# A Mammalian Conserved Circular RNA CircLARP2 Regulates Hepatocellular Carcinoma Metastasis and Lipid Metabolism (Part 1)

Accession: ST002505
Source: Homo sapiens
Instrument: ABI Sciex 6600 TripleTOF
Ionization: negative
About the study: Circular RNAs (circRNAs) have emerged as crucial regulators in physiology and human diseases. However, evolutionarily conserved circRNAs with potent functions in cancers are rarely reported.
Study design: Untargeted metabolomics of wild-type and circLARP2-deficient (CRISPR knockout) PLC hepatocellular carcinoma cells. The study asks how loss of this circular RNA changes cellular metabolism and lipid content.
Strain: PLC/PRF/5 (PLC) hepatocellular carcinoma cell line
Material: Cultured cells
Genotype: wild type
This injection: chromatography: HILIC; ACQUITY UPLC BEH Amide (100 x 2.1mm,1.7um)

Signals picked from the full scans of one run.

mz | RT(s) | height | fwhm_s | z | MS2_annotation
158.061 | 121 | 3.7e4 | 123 | 1 | C10H8NO-
121.029 | 125 | 3.0e4 | 23 | 1 |
287.140 | 130 | 7.7e3 | 28 | - |
365.117 | 132 | 1.1e4 | 17 | - |
192.049 | 134 | 8.6e3 | 14 | 1 | C10H10NOS-
746.516 | 142 | 2.7e4 | 6 | 1 |
748.528 | 142 | 1.0e4 | 6 | 1 |
770.571 | 143 | 3.0e4 | 5 | 1 | C43H82NO8P [M-H]-
844.606 | 143 | 2.6e4 | 5 | 1 |
722.512 | 143 | 1.0e4 | 5 | 1 |
816.574 | 144 | 1.8e4 | 4 | 1 | C44H83NO10P-
744.553 | 145 | 7.4e4 | 5 | 1 |
818.590 | 145 | 6.1e4 | 5 | 1 |
742.541 | 145 | 2.5e4 | 7 | 1 |
766.535 | 145 | 8.6e3 | 7 | 1 |
764.522 | 145 | 8.2e3 | 4 | 1 |
716.523 | 146 | 4.3e4 | 5 | 1 |
790.558 | 146 | 4.1e4 | 5 | 1 |
60.017 | 146 | 1.7e4 | 146 | - |
764.540 | 147 | 7.7e3 | 4 | - |
165.055 | 151 | 1.5e4 | 18 | - |
192.048 | 154 | 1.1e4 | 7 | 1 |
134.047 | 157 | 3.7e4 | 14 | - |
243.062 | 158 | 3.0e4 | 11 | 1 |
279.038 | 163 | 5.8e4 | 6 | 1 |
345.147 | 163 | 1.6e4 | 8 | - |
236.092 | 165 | 2.5e4 | 11 | - | N-lactoyl-phenylalanine, C12H15NO4 [M-H]-
541.171 | 166 | 3.6e4 | 8 | 1 |
302.065 | 167 | 6.4e5 | 8 | 1 |
540.175 | 167 | 8.4e3 | 8 | - |
396.131 | 168 | 2.4e4 | 7 | 1 |
251.094 | 169 | 8.9e3 | 7 | - |
207.013 | 169 | 7.7e3 | 7 | 1 |
406.040 | 171 | 7.0e3 | 8 | - |
202.108 | 171 | 1.5e4 | 18 | 1 | C9H16NO4-
509.289 | 171 | 9.9e3 | 4 | 1 |
345.150 | 173 | 4.3e4 | 6 | 1 |
311.162 | 173 | 7.5e3 | 6 | 1 |
687.545 | 175 | 1.0e5 | 4 | 1 |
737.536 | 175 | 4.1e4 | 4 | 1 |
685.527 | 175 | 1.2e4 | 4 | 1 |
659.515 | 176 | 9.8e3 | 4 | 1 |
204.066 | 177 | 5.1e4 | 7 | 1 |
157.036 | 179 | 7.8e4 | 5 | 1 | Allantoin, C4H6N4O3 [M-H]-
114.031 | 179 | 1.4e4 | 5 | 1 | C3H4N3O2-
329.189 | 181 | 3.3e4 | 4 | 1 |
896.587 | 182 | 6.9e3 | 5 | 1 |
162.042 | 182 | 5.4e4 | 14 | 1 |
134.894 | 182 | 2.0e4 | 33 | - |
318.090 | 184 | 7.1e3 | 5 | 1 |
462.298 | 185 | 6.8e3 | 5 | 1 |
506.326 | 185 | 5.0e4 | 4 | 1 |
556.317 | 185 | 3.3e4 | 4 | 1 |
307.113 | 185 | 9.6e3 | 5 | 1 |
436.282 | 186 | 2.8e4 | 4 | 1 |
321.094 | 188 | 3.1e4 | 4 | 1 | C12H21N2O4S2-
480.308 | 188 | 2.9e4 | 4 | 1 |
530.299 | 188 | 2.3e4 | 4 | 1 |
436.953 | 188 | 1.2e4 | 6 | 1 |
236.091 | 189 | 1.0e5 | 4 | 1 |
386.210 | 189 | 2.2e4 | 4 | 1 |
524.277 | 190 | 1.8e4 | 5 | 1 |
231.081 | 191 | 7.2e3 | 5 | 1 |
630.388 | 191 | 1.0e4 | 3 | 1 |
500.277 | 191 | 8.4e3 | 5 | 1 |
478.294 | 193 | 1.6e4 | 10 | 1 |
909.550 | 193 | 1.5e4 | 4 | 1 |
911.566 | 193 | 1.4e4 | 4 | 1 |
885.549 | 194 | 5.0e5 | 3 | 1 |
883.533 | 194 | 2.6e5 | 3 | 1 |
881.516 | 194 | 9.0e3 | 5 | 1 |
873.551 | 195 | 1.5e4 | 4 | 1 |
859.533 | 196 | 8.0e4 | 4 | 1 |
857.518 | 196 | 7.3e4 | 3 | 1 |
875.563 | 196 | 7.5e3 | 5 | 1 |
452.276 | 196 | 6.9e3 | 6 | 1 |
861.549 | 196 | 1.6e5 | 3 | 1 |
206.082 | 197 | 1.8e4 | 3 | 1 | N-acetylphenylalanine, C11H13NO3 [M-H]-
139.984 | 197 | 1.4e4 | 8 | - |
847.534 | 197 | 7.4e3 | 5 | 1 |
202.108 | 198 | 7.9e4 | 4 | 1 | C9H16NO4-
833.517 | 198 | 5.8e4 | 3 | 1 |
398.266 | 198 | 3.1e4 | 3 | 1 |
835.533 | 198 | 3.9e4 | 4 | 1 |
275.103 | 199 | 3.3e4 | 4 | 1 |
807.502 | 199 | 7.6e3 | 4 | 1 |
760.514 | 201 | 1.0e4 | 11 | 1 | C40H75NO10P-
245.093 | 204 | 3.8e5 | 4 | 1 | N-Acetyltryptophan, C13H14N2O3 [M-H]-
203.083 | 204 | 1.5e4 | 4 | 1 |
220.065 | 206 | 4.5e4 | 4 | 1 |
489.238 | 206 | 9.0e3 | 3 | 1 |
183.077 | 206 | 8.0e3 | 4 | 1 |
411.107 | 208 | 7.6e3 | 5 | 1 |
267.073 | 209 | 1.6e5 | 11 | 1 |
172.097 | 209 | 1.4e4 | 4 | - |
448.307 | 210 | 8.8e3 | 3 | 1 |
344.115 | 210 | 8.3e3 | 3 | 1 |
457.117 | 211 | 1.6e4 | 5 | 1 |
371.094 | 211 | 4.0e5 | 3 | 1 |
181.050 | 211 | 3.4e5 | 4 | 1 |
370.098 | 211 | 7.4e4 | 3 | - |
163.040 | 211 | 3.8e4 | 4 | 1 |
135.046 | 211 | 2.8e4 | 4 | 1 |
405.064 | 211 | 1.7e4 | 3 | 1 |
359.078 | 211 | 1.5e4 | 4 | 1 |
188.093 | 212 | 2.3e4 | 3 | 1 | C8H14NO4-
447.074 | 212 | 7.6e3 | 3 | 1 |
217.064 | 213 | 8.7e3 | 4 | - |
190.052 | 214 | 6.4e4 | 5 | 1 | N-acetyl-dl-methionine, C7H13NO3S [M-H]-
442.135 | 214 | 1.0e4 | 5 | - |
142.051 | 214 | 8.6e3 | 5 | - |
148.043 | 214 | 7.5e3 | 5 | - |
252.086 | 215 | 9.0e5 | 3 | 1 |
330.148 | 215 | 7.9e4 | 4 | 1 |
190.055 | 215 | 5.0e4 | 3 | 1 | N-acetyl-dl-methionine, C7H13NO3S [M-H]-
275.104 | 215 | 1.3e4 | 3 | - |
166.017 | 215 | 1.2e4 | 3 | - |
293.114 | 215 | 8.3e3 | 3 | - |
169.062 | 215 | 3.6e4 | 4 | 1 |
203.049 | 216 | 4.1e4 | 4 | 1 | C7H11N2O3S-
198.953 | 216 | 8.6e3 | 2 | - |
130.889 | 216 | 8.0e3 | 6 | - |
564.249 | 217 | 1.6e4 | 5 | 1 |
134.894 | 218 | 3.4e4 | 6 | 1 |
229.118 | 218 | 1.3e4 | 5 | 1 |
178.088 | 219 | 8.0e3 | 5 | 1 |
223.080 | 220 | 3.7e4 | 5 | 1 |
180.066 | 220 | 3.6e4 | 5 | - |
467.141 | 220 | 1.5e4 | 3 | - |
280.035 | 220 | 1.3e4 | 5 | - |
241.118 | 222 | 1.1e4 | 3 | 1 | C11H17N2O4-
197.807 | 223 | 9.3e3 | 14 | - |
195.810 | 223 | 7.1e3 | 14 | - |
89.024 | 228 | 2.5e5 | 9 | 1 | C3H5O3-
187.041 | 228 | 2.2e5 | 9 | 1 |
201.037 | 228 | 8.4e3 | 7 | - |
186.045 | 229 | 4.6e4 | 8 | - |
155.046 | 231 | 6.3e4 | 4 | 1 | C6H7N2O3-
274.010 | 231 | 1.4e4 | 5 | 1 |
246.991 | 231 | 7.8e3 | 5 | - |
189.033 | 231 | 1.1e5 | 4 | 1 |
249.078 | 231 | 1.7e4 | 9 | 1 |
143.046 | 231 | 1.2e4 | 5 | 1 |
160.061 | 231 | 1.2e4 | 4 | 1 | C6H10NO4-
524.298 | 235 | 1.3e4 | 6 | 1 | LPS 18:0, C24H48NO9P [M-H]-
522.281 | 235 | 1.5e4 | 6 | 1 | C24H46NO9P [M-H]-
621.302 | 238 | 1.7e4 | 4 | 1 |
233.059 | 238 | 8.8e3 | 5 | - |
623.315 | 239 | 1.2e4 | 4 | 1 |
599.318 | 240 | 2.0e5 | 4 | 1 |
220.064 | 240 | 3.3e4 | 4 | 1 |
619.287 | 240 | 2.3e4 | 4 | 1 |
236.075 | 241 | 1.3e4 | 7 | - |
526.163 | 241 | 7.5e3 | 4 | 1 | C26H28N3O7S-
597.303 | 242 | 9.7e4 | 3 | 1 |
571.288 | 245 | 1.2e4 | 3 | 1 | C25H48O12P-
61.988 | 248 | 2.9e4 | 19 | - |
351.131 | 248 | 7.4e3 | 3 | - |
256.058 | 249 | 5.7e5 | 9 | 1 |
164.071 | 249 | 4.9e5 | 8 | 1 | C9H10NO2-
449.157 | 249 | 1.4e5 | 6 | 1 |
147.045 | 249 | 7.0e4 | 7 | 1 |
448.161 | 249 | 3.1e4 | 6 | - |
310.115 | 249 | 3.0e4 | 7 | 1 |
429.154 | 249 | 1.4e4 | 3 | 1 | Tryptophan, C11H12N2O2 [2M+Na-2H]-
283.080 | 249 | 9.1e3 | 5 | - |
635.337 | 249 | 6.8e3 | 5 | 1 |
231.136 | 249 | 6.8e3 | 5 | 1 |
203.082 | 249 | 2.3e5 | 7 | 1 |
385.162 | 249 | 8.5e4 | 7 | 1 |
220.083 | 249 | 7.3e4 | 9 | 1 |
424.169 | 249 | 4.9e4 | 5 | 1 |
348.111 | 249 | 2.0e4 | 7 | 1 |
635.343 | 249 | 7.9e3 | 7 | 1 |
159.092 | 249 | 7.8e3 | 7 | 1 |
390.140 | 249 | 7.7e3 | 7 | 1 | C16H24NO10-
116.050 | 249 | 7.6e3 | 8 | - |
119.034 | 250 | 1.5e4 | 8 | 1 |
190.072 | 251 | 4.1e5 | 5 | 1 |
403.132 | 251 | 1.3e4 | 5 | - |
416.144 | 251 | 8.9e3 | 6 | 1 |
146.045 | 252 | 1.5e5 | 5 | - |
408.130 | 252 | 4.4e4 | 16 | 1 |
191.074 | 252 | 2.6e4 | 6 | 1 |
407.134 | 252 | 1.0e4 | 16 | - |
351.176 | 253 | 4.5e4 | 7 | - |
411.158 | 253 | 1.7e4 | 5 | 1 |
88.040 | 253 | 1.2e4 | 5 | - |
131.090 | 254 | 5.7e4 | 8 | 1 |
217.031 | 256 | 9.7e3 | 5 | - |
215.032 | 257 | 3.0e4 | 7 | - |
217.028 | 257 | 9.6e3 | 7 | - |
233.060 | 259 | 8.1e3 | 5 | - | C8H13N2O4S-
367.105 | 261 | 5.2e4 | 6 | 1 |
366.107 | 261 | 1.2e4 | 8 | - |
220.082 | 261 | 6.1e4 | 4 | - |
385.162 | 261 | 4.3e4 | 3 | - |
179.056 | 261 | 4.1e4 | 11 | - |
351.176 | 262 | 1.0e5 | 3 | 1 |
283.159 | 263 | 4.0e4 | 5 | - |
333.121 | 263 | 4.0e4 | 3 | - |
637.237 | 263 | 2.8e4 | 3 | 1 |
735.217 | 263 | 1.5e4 | 3 | - |
806.289 | 263 | 7.2e3 | 2 | - |
299.136 | 263 | 6.3e5 | 7 | 1 |
566.162 | 263 | 2.9e4 | 7 | 1 |
212.091 | 263 | 1.1e4 | 11 | 1 |
468.187 | 263 | 1.1e4 | 8 | - |
130.086 | 264 | 1.0e6 | 9 | - |
300.139 | 264 | 5.5e4 | 7 | - |
664.139 | 264 | 1.7e4 | 7 | 1 |
397.112 | 264 | 1.6e4 | 5 | 1 |
762.121 | 264 | 9.1e3 | 7 | - |
228.064 | 265 | 3.2e5 | 5 | 1 |
495.088 | 265 | 3.7e4 | 5 | 1 |
593.068 | 265 | 3.0e4 | 5 | 1 |
426.014 | 265 | 1.5e4 | 4 | 1 |
815.926 | 265 | 7.5e3 | 4 | - |
156.990 | 265 | 3.2e5 | 4 | 1 |
352.942 | 265 | 8.3e4 | 3 | 1 |
424.014 | 265 | 7.6e4 | 5 | - |
254.968 | 265 | 5.3e4 | 4 | - |
521.998 | 265 | 4.1e4 | 5 | 1 |
450.920 | 265 | 3.9e4 | 4 | - |
326.040 | 265 | 3.3e4 | 5 | 1 |
619.971 | 265 | 2.1e4 | 5 | - |
691.046 | 265 | 1.8e4 | 5 | 1 |
548.897 | 265 | 1.4e4 | 3 | 1 |
646.875 | 265 | 1.2e4 | 4 | - |
789.023 | 265 | 1.1e4 | 5 | - |
146.045 | 265 | 1.0e4 | 9 | - |
621.973 | 265 | 9.1e3 | 3 | - |
256.965 | 265 | 8.4e3 | 4 | - |
744.857 | 265 | 7.8e3 | 3 | - |
717.949 | 266 | 1.8e4 | 5 | 1 |
452.922 | 266 | 1.0e4 | 5 | - |
316.078 | 267 | 9.3e3 | 5 | - | C10H19ClNO8-
212.088 | 268 | 9.1e3 | 6 | - |
387.153 | 269 | 5.4e4 | 4 | 1 |
283.164 | 269 | 3.8e4 | 3 | 1 |
637.236 | 269 | 1.8e4 | 3 | - |
351.176 | 270 | 4.1e5 | 3 | 1 |
220.083 | 270 | 1.5e5 | 3 | 1 |
119.034 | 270 | 1.7e4 | 4 | - |
310.115 | 270 | 2.7e4 | 3 | - |
385.161 | 270 | 1.3e4 | 3 | - |
417.127 | 270 | 9.9e3 | 3 | - |
89.024 | 270 | 8.4e3 | 16 | - |
218.103 | 271 | 3.2e5 | 5 | 1 |
88.040 | 271 | 7.6e3 | 5 | - |
449.157 | 272 | 2.7e4 | 5 | 1 |
199.039 | 272 | 8.9e3 | 7 | 1 | C5H12O6P-
74.024 | 272 | 7.1e3 | 4 | - |
160.061 | 272 | 1.6e5 | 5 | 1 |
381.150 | 272 | 3.8e4 | 4 | 1 |
116.035 | 272 | 1.6e4 | 4 | 1 |
357.108 | 272 | 9.7e3 | 8 | 1 |
408.131 | 272 | 9.3e3 | 6 | 1 |
369.133 | 274 | 1.4e5 | 7 | 1 |
256.058 | 274 | 1.3e5 | 8 | 1 |
335.051 | 274 | 1.1e4 | 8 | 1 |
148.044 | 275 | 9.3e4 | 8 | 1 |
319.077 | 276 | 1.3e4 | 8 | 1 |
283.078 | 276 | 7.9e3 | 9 | 1 |
337.045 | 277 | 2.0e4 | 4 | 1 | C10H14N2O9P-
61.988 | 280 | 2.3e4 | 11 | - |
217.002 | 280 | 9.5e3 | 21 | - |
414.199 | 282 | 7.3e3 | 4 | - |
128.035 | 283 | 1.2e5 | 7 | 1 |
342.139 | 284 | 3.2e4 | 2 | - |
381.150 | 284 | 2.6e4 | 7 | - |
331.094 | 284 | 2.4e4 | 3 | 1 |
330.120 | 284 | 2.0e4 | 2 | - |
343.113 | 284 | 2.0e4 | 4 | 1 |
181.071 | 285 | 2.1e5 | 5 | 1 | C6H14O6 [M-H]-
347.067 | 285 | 6.1e4 | 3 | 1 |
160.061 | 285 | 5.3e4 | 3 | 1 |
359.084 | 285 | 4.9e4 | 2 | - |
329.111 | 285 | 1.4e4 | 3 | - |
242.064 | 285 | 8.3e3 | 3 | - |
258.039 | 285 | 3.2e4 | 4 | 1 |
246.020 | 285 | 1.7e4 | 5 | 1 |
60.017 | 287 | 2.1e4 | 94 | - |
686.811 | 287 | 8.9e3 | 13 | 1 |
124.006 | 289 | 1.2e4 | 9 | - |
116.071 | 290 | 2.6e5 | 6 | 1 |
271.106 | 290 | 6.0e4 | 5 | 1 |
124.008 | 290 | 1.2e4 | 9 | - |
214.049 | 291 | 2.3e5 | 7 | 1 |
410.001 | 291 | 8.3e4 | 7 | - |
507.978 | 291 | 5.2e4 | 7 | 1 |
312.024 | 291 | 3.1e4 | 7 | 1 |
605.954 | 291 | 2.5e4 | 3 | 1 |
335.100 | 291 | 2.4e4 | 7 | 1 |
703.932 | 291 | 2.3e4 | 9 | 1 |
412.003 | 291 | 1.6e4 | 7 | - |
467.061 | 291 | 1.1e4 | 5 | - |
565.036 | 291 | 9.7e3 | 6 | 1 |
180.067 | 291 | 1.6e5 | 11 | - |
218.022 | 291 | 1.1e5 | 9 | 1 |
278.043 | 291 | 8.6e4 | 9 | 1 |
413.976 | 291 | 5.8e4 | 8 | 1 |
801.913 | 291 | 1.3e4 | 7 | - |
471.034 | 291 | 1.2e4 | 5 | 1 |
569.009 | 291 | 8.8e3 | 7 | 1 |
373.054 | 291 | 8.5e3 | 4 | 1 |
315.997 | 292 | 6.3e4 | 5 | 1 |
511.952 | 292 | 4.7e4 | 8 | 1 |
437.050 | 292 | 1.5e4 | 8 | 1 |
376.018 | 292 | 1.1e4 | 9 | 1 |
163.039 | 292 | 1.0e4 | 10 | 1 |
803.911 | 292 | 7.3e3 | 11 | 1 |
316.000 | 293 | 5.7e4 | 9 | 1 |
707.911 | 293 | 2.0e4 | 7 | 1 |
411.004 | 293 | 9.1e3 | 5 | - |
899.888 | 293 | 7.4e3 | 7 | 1 |
475.010 | 293 | 6.9e3 | 5 | - |
156.990 | 293 | 1.0e6 | 11 | 1 |
352.943 | 293 | 4.8e5 | 9 | 1 |
450.921 | 293 | 2.1e5 | 9 | 1 |
254.967 | 293 | 2.1e5 | 9 | 1 |
548.897 | 293 | 8.1e4 | 8 | 1 |
646.876 | 293 | 8.1e4 | 7 | - |
648.873 | 293 | 3.4e4 | 8 | 1 |
805.885 | 293 | 9.6e3 | 7 | 1 |
744.854 | 294 | 4.0e4 | 7 | 1 |
609.929 | 294 | 2.7e4 | 8 | 1 |
842.831 | 294 | 2.2e4 | 9 | 1 |
940.807 | 294 | 1.2e4 | 7 | 1 |
454.920 | 294 | 8.9e3 | 7 | - |
280.046 | 294 | 7.5e3 | 4 | - |
117.076 | 295 | 7.5e3 | 5 | - |
336.972 | 296 | 1.0e4 | 15 | - |
434.947 | 296 | 7.2e3 | 15 | 1 |
407.987 | 298 | 3.1e4 | 4 | 1 |
505.963 | 298 | 1.7e4 | 6 | 1 |
603.940 | 298 | 7.4e3 | 4 | 1 |
212.033 | 299 | 1.3e5 | 5 | 1 |
310.009 | 299 | 1.2e4 | 4 | - |
463.027 | 300 | 1.3e4 | 3 | 1 |
561.008 | 300 | 7.6e3 | 3 | 1 |
196.059 | 300 | 1.4e4 | 4 | 1 |
114.055 | 301 | 3.7e5 | 5 | 1 |
267.075 | 301 | 3.2e5 | 4 | 1 |
269.090 | 301 | 8.9e4 | 4 | - |
251.101 | 301 | 3.1e4 | 3 | 1 |
333.085 | 301 | 2.3e4 | 5 | 1 |
233.088 | 301 | 1.3e4 | 6 | - |
253.117 | 301 | 9.7e3 | 4 | 1 |
211.002 | 302 | 1.0e4 | 5 | - |
281.055 | 303 | 1.1e5 | 3 | 1 |
263.098 | 303 | 3.6e4 | 5 | - |
283.069 | 303 | 1.4e4 | 3 | - |
378.159 | 303 | 1.1e4 | 3 | - |
179.056 | 303 | 6.9e3 | 5 | - |
428.286 | 303 | 1.1e4 | 5 | 1 |
295.032 | 304 | 2.8e5 | 3 | 1 |
347.064 | 304 | 1.8e4 | 5 | 1 |
403.058 | 304 | 1.1e4 | 3 | - |
128.035 | 305 | 7.8e5 | 4 | 1 |
236.060 | 305 | 1.7e4 | 5 | 1 |
185.024 | 305 | 8.8e3 | 5 | - |
226.012 | 305 | 7.5e3 | 5 | - |
279.058 | 305 | 2.8e5 | 3 | - | C10H12N2NaO6-
331.089 | 305 | 1.1e4 | 5 | - |
297.068 | 306 | 5.7e4 | 2 | - |
263.095 | 306 | 4.4e4 | 3 | - |
210.038 | 306 | 8.8e4 | 3 | - |
146.045 | 306 | 4.8e4 | 5 | - |
196.060 | 306 | 3.8e4 | 3 | 1 |
233.086 | 306 | 2.8e4 | 3 | - |
147.066 | 306 | 1.1e4 | 3 | - |
283.091 | 306 | 8.6e3 | 3 | - |
228.050 | 307 | 3.3e4 | 4 | - |
442.068 | 307 | 2.0e4 | 3 | 1 |
198.076 | 307 | 1.8e4 | 4 | - |
374.044 | 307 | 1.5e4 | 3 | - |
403.000 | 307 | 1.3e4 | 4 | - |
320.997 | 307 | 8.0e3 | 4 | - |
567.007 | 308 | 1.9e4 | 4 | - |
731.012 | 308 | 1.8e4 | 3 | 1 |
474.056 | 308 | 1.5e4 | 3 | - |
360.062 | 308 | 1.4e4 | 7 | - |
485.001 | 308 | 1.3e4 | 4 | - |
813.016 | 308 | 1.2e4 | 3 | - |
606.076 | 308 | 9.8e3 | 3 | - |
720.069 | 308 | 8.8e3 | 3 | - |
688.081 | 308 | 8.7e3 | 3 | 1 |
444.079 | 308 | 8.3e3 | 3 | - |
448.058 | 308 | 7.7e3 | 3 | - |
492.989 | 308 | 7.1e3 | 6 | - |
738.995 | 309 | 2.0e4 | 4 | - |
657.006 | 309 | 1.4e4 | 3 | - |
895.018 | 309 | 8.7e3 | 5 | - |
141.017 | 310 | 2.1e6 | 19 | - |
389.031 | 311 | 5.2e4 | 15 | - |
551.030 | 311 | 2.1e6 | 12 | - |
634.039 | 311 | 2.3e5 | 12 | 1 |
962.054 | 311 | 7.1e4 | 11 | 1 |
307.026 | 311 | 4.4e4 | 13 | - |
